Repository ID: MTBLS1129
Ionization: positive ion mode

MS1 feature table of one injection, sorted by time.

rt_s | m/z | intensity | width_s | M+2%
124 | 358.694 | 3.2e3 | 3 | -
124 | 290.944 | 1.1e4 | 25 | -
124 | 274.965 | 4.4e3 | 11 | -
124 | 231.910 | 4.4e3 | 3 | -
124 | 288.197 | 3.8e3 | 3 | -
124 | 236.992 | 3.6e3 | 6 | -
124 | 386.555 | 3.5e3 | 2 | -
125 | 280.126 | 1.1e4 | 2 | -
125 | 271.916 | 3.8e3 | 12 | -
125 | 506.256 | 3.1e3 | 2 | -
125 | 390.187 | 4.4e3 | 2 | -
125 | 417.245 | 3.2e3 | 2 | -
126 | 118.122 | 7.0e3 | 21 | -
126 | 302.194 | 4.4e3 | 2 | -
127 | 324.151 | 6.8e3 | 2 | -
127 | 376.148 | 3.4e3 | 1 | -
127 | 220.117 | 2.2e4 | 2 | -
127 | 409.208 | 1.3e4 | 2 | -
127 | 242.100 | 7.6e3 | 2 | -
127 | 272.936 | 6.5e3 | 5 | -
127 | 346.198 | 4.0e3 | 2 | -
127 | 410.205 | 3.4e3 | 3 | -
127 | 299.090 | 3.1e3 | 2 | -
127 | 383.027 | 2.9e3 | 2 | -
127 | 236.073 | 5.9e3 | 7 | -
127 | 318.166 | 3.8e3 | 6 | -
127 | 272.163 | 3.0e3 | 3 | -
128 | 382.161 | 9.8e3 | 3 | -
128 | 614.276 | 1.4e4 | 2 | -
128 | 281.151 | 9.6e3 | 2 | -
128 | 189.123 | 4.7e3 | 2 | -
128 | 258.133 | 3.7e3 | 4 | -
128 | 252.071 | 1.0e4 | 2 | -
128 | 326.619 | 7.8e3 | 2 | -
128 | 310.177 | 4.4e3 | 3 | -
129 | 237.125 | 7.3e3 | 3 | -
129 | 234.078 | 5.4e3 | 3 | -
129 | 229.118 | 8.7e3 | 2 | -
129 | 132.102 | 2.9e3 | 3 | -
129 | 201.123 | 1.2e4 | 2 | -
129 | 344.686 | 5.9e3 | 2 | -
129 | 212.090 | 3.5e3 | 3 | -
129 | 344.110 | 3.1e3 | 2 | -
130 | 360.213 | 6.7e3 | 2 | -
130 | 298.042 | 3.9e3 | 5 | -
130 | 269.109 | 3.5e3 | 3 | -
130 | 304.186 | 2.8e3 | 2 | -
131 | 220.023 | 6.5e3 | 12 | -
131 | 159.069 | 6.0e3 | 2 | -
131 | 332.181 | 3.8e3 | 3 | -
131 | 230.889 | 3.2e3 | 117 | -
131 | 243.133 | 8.8e3 | 2 | -
131 | 202.014 | 7.4e3 | 124 | -
131 | 255.121 | 4.7e3 | 2 | -
131 | 117.048 | 3.5e3 | 2 | -
131 | 326.170 | 3.2e3 | 3 | -
131 | 430.698 | 5.4e3 | 2 | -
132 | 408.883 | 4.8e3 | 3 | -
132 | 207.110 | 7.1e3 | 2 | -
132 | 306.145 | 6.1e3 | 2 | -
132 | 378.208 | 3.8e3 | 2 | -
132 | 304.150 | 3.5e3 | 2 | -
132 | 70.013 | 6.4e3 | 126 | -
132 | 516.763 | 2.9e3 | 2 | -
133 | 543.277 | 1.5e4 | 2 | -
133 | 291.114 | 5.8e3 | 2 | -
133 | 400.199 | 4.5e3 | 2 | -
133 | 254.135 | 5.6e3 | 2 | -
133 | 200.602 | 4.2e3 | 2 | -
133 | 334.160 | 1.2e4 | 2 | -
133 | 593.328 | 7.0e3 | 2 | -
133 | 429.242 | 5.5e3 | 3 | -
133 | 254.138 | 5.3e3 | 3 | -
133 | 316.143 | 5.3e3 | 1 | -
133 | 446.258 | 5.2e3 | 2 | -
133 | 439.227 | 3.1e3 | 2 | -
133 | 195.063 | 3.1e3 | 2 | -
133 | 173.081 | 2.8e3 | 2 | -
134 | 630.341 | 7.3e3 | 3 | -
134 | 213.159 | 5.1e3 | 3 | -
134 | 186.033 | 3.2e3 | 9 | -
134 | 384.184 | 2.0e4 | 2 | -
134 | 729.411 | 1.6e4 | 2 | 8
134 | 472.757 | 9.1e3 | 3 | -
134 | 630.347 | 8.1e3 | 3 | -
134 | 256.459 | 6.0e3 | 3 | -
134 | 356.205 | 5.4e3 | 2 | -
134 | 236.986 | 3.2e3 | 3 | -
134 | 430.233 | 3.0e3 | 2 | -
134 | 376.197 | 3.0e3 | 3 | -
134 | 301.678 | 2.9e3 | 2 | -
134 | 360.213 | 4.5e3 | 2 | -
134 | 356.210 | 4.4e3 | 3 | -
135 | 485.358 | 1.6e4 | 2 | -
135 | 243.184 | 5.8e3 | 2 | -
135 | 236.070 | 5.0e3 | 2 | -
135 | 139.018 | 1.4e4 | 184 | -
135 | 424.699 | 3.2e3 | 2 | -
135 | 296.157 | 9.3e3 | 2 | -
135 | 130.017 | 3.0e3 | 3 | -
